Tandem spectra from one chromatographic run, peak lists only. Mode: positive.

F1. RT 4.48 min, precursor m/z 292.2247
strong (>30%): 292.2247
medium (5-30%): 57.0706 61.9374 80.9485 90.9772 95.0859 179.1430 183.0250 275.2004 277.2164
weak (<5%): 86.1062 87.9581 133.1016 149.9393

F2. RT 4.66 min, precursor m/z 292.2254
strong (>30%): 292.2247
medium (5-30%): 67.0550 80.9485 85.1017 90.9774 95.0497 105.0703 111.9312 119.9303 133.1011 152.8102 157.0496 163.1118 164.9301 165.1277 193.8768 275.2003 277.2166

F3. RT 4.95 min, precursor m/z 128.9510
strong (>30%): 87.0046 113.9640
medium (5-30%): 77.9994 96.0098 112.9671
weak (<5%): 84.0449 86.0069 111.9687

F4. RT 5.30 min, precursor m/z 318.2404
strong (>30%): 318.2404
weak (<5%): 90.9772

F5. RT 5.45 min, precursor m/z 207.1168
strong (>30%): 84.9603 143.9969
medium (5-30%): 102.9707 120.9811 125.9864 179.0856
weak (<5%): 80.9485 115.9644

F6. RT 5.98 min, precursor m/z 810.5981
strong (>30%): 184.0733
medium (5-30%): 86.0970 146.9819 185.0767
weak (<5%): 264.2676

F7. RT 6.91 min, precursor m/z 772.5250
strong (>30%): 184.0733
medium (5-30%): 86.0970 120.9665 125.0002 164.0083
weak (<5%): 57.0707 67.0550 69.0706 81.0705 146.9818 162.9551

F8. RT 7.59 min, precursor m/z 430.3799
strong (>30%): 164.0832 165.0911 430.3804
medium (5-30%): 136.0883 166.0941 205.1222

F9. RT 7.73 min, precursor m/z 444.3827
strong (>30%): 444.3832
medium (5-30%): 64.9535 75.9580 81.0705 81.9922 95.0859 110.0241 121.1010 159.1167 374.3015 426.3728 427.3759 428.7333

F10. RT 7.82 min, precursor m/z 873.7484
strong (>30%): 264.2685
medium (5-30%): 252.2688 265.2716 282.2788
weak (<5%): 253.2728 263.2560 304.3231 336.8469 410.1992 630.6138 643.8016

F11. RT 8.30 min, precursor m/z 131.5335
strong (>30%): 88.0047 89.0024 115.9642
medium (5-30%): 87.0046 97.0099 98.0076 113.9639 117.9596
weak (<5%): 77.9993 78.9994 100.0142 116.9719

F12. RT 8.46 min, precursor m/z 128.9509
strong (>30%): 87.0046 113.9640
medium (5-30%): 77.9994 86.0070 96.0098 111.9687

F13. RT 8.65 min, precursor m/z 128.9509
strong (>30%): 87.0046 113.9640
medium (5-30%): 77.9994 86.0070 96.0098 111.9686

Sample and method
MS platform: Q Exactive
Study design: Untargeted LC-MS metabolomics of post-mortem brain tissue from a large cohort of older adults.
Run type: blank
Data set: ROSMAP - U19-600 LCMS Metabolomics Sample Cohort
